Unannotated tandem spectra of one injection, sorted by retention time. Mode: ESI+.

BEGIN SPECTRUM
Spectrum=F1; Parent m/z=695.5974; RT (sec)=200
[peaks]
mz[59.063]=55
mz[217.017]=119
mz[329.240]=22
mz[350.308]=80
mz[351.307]=999
mz[411.044]=204
mz[528.219]=21
mz[575.290]=44
mz[580.538]=185
mz[580.571]=22
mz[635.396]=23
mz[635.451]=70
mz[635.476]=23
mz[695.593]=183
END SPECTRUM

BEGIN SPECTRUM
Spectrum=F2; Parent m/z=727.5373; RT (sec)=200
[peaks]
mz[309.212]=134
mz[323.225]=257
mz[341.232]=70
mz[383.253]=132
mz[441.986]=27
mz[443.268]=222
mz[607.493]=269
mz[625.509]=30
mz[665.380]=39
mz[667.516]=999
mz[668.511]=20
mz[727.529]=113
END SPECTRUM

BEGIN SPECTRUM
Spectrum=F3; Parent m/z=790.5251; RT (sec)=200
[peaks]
mz[184.073]=96
mz[309.210]=213
mz[369.177]=82
mz[446.238]=637
mz[446.306]=60
mz[596.255]=35
mz[605.532]=70
mz[705.499]=113
mz[732.362]=58
mz[732.399]=599
mz[732.438]=115
mz[746.462]=117
mz[772.553]=79
mz[790.523]=999
END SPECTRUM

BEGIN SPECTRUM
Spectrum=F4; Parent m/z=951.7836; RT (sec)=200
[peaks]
mz[309.210]=42
mz[309.219]=32
mz[323.227]=44
mz[383.251]=26
mz[607.489]=135
mz[667.515]=999
mz[891.767]=110
mz[951.789]=169
END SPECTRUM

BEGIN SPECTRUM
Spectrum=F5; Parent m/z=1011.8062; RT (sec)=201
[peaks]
mz[309.209]=67
mz[383.249]=48
mz[443.267]=39
mz[667.345]=24
mz[667.515]=999
mz[668.522]=90
mz[727.527]=50
mz[727.560]=28
mz[727.584]=47
mz[951.718]=29
mz[951.776]=36
mz[951.796]=67
mz[951.834]=22
mz[1011.806]=646
END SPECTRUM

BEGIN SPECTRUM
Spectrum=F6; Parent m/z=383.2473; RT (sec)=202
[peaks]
mz[323.225]=999
mz[324.224]=30
mz[341.236]=181
mz[383.249]=122
END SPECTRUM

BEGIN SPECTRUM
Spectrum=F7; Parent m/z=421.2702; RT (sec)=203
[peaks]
mz[59.069]=29
mz[88.076]=109
mz[95.087]=37
mz[112.996]=93
mz[113.003]=166
mz[146.979]=23
mz[149.019]=46
mz[169.027]=999
mz[169.048]=25
mz[195.032]=40
mz[195.047]=53
mz[214.951]=69
mz[256.967]=212
mz[256.998]=182
mz[257.013]=106
mz[259.003]=30
mz[275.016]=169
mz[300.988]=230
mz[312.994]=50
mz[314.006]=59
mz[321.149]=51
mz[323.233]=34
mz[326.042]=324
mz[338.200]=70
mz[338.936]=52
mz[338.962]=118
mz[339.196]=52
mz[339.213]=70
mz[356.218]=36
mz[361.266]=54
mz[403.265]=33
mz[403.310]=152
mz[403.361]=114
mz[421.273]=922
END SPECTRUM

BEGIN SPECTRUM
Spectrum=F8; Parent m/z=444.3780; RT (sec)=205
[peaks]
mz[58.887]=23
mz[59.063]=754
mz[310.208]=35
mz[323.225]=55
mz[324.229]=104
mz[342.235]=22
mz[383.237]=16
mz[384.252]=47
mz[444.377]=999
END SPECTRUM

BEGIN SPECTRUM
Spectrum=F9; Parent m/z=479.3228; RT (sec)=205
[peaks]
mz[59.063]=640
mz[140.065]=75
mz[164.072]=41
mz[176.073]=52
mz[195.033]=74
mz[314.984]=42
mz[323.229]=85
mz[415.370]=32
mz[418.987]=32
mz[433.380]=66
mz[443.341]=17
mz[443.378]=250
mz[461.365]=187
mz[461.392]=34
mz[479.325]=999
END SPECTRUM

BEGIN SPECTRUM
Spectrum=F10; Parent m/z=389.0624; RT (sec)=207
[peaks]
mz[116.968]=287
mz[134.978]=46
mz[195.036]=999
mz[371.054]=227
mz[389.065]=75
END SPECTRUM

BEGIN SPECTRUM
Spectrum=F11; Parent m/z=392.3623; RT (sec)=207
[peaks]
mz[59.063]=999
mz[149.024]=417
mz[150.026]=303
mz[167.033]=31
mz[168.034]=22
mz[271.924]=21
mz[271.948]=59
mz[279.161]=36
mz[339.264]=24
mz[351.296]=53
mz[357.279]=67
mz[392.364]=463
END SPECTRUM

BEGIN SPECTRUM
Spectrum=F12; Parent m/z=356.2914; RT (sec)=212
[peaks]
mz[59.064]=27
mz[69.072]=10
mz[85.100]=15
mz[89.061]=8
mz[103.076]=17
mz[105.074]=37
mz[121.065]=18
mz[161.094]=5
mz[166.067]=16
mz[195.034]=48
mz[229.045]=18
mz[234.903]=6
mz[236.969]=19
mz[253.143]=73
mz[273.259]=7
mz[295.989]=63
mz[303.319]=28
mz[311.923]=36
mz[321.164]=7
mz[321.237]=7
mz[339.292]=75
mz[339.323]=45
mz[339.349]=52
mz[356.289]=999
END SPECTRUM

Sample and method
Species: Homo sapiens
This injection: clinical group: bipolar disorder (type I); method: positive mode QTOF; material: fasted plasma
Dataset: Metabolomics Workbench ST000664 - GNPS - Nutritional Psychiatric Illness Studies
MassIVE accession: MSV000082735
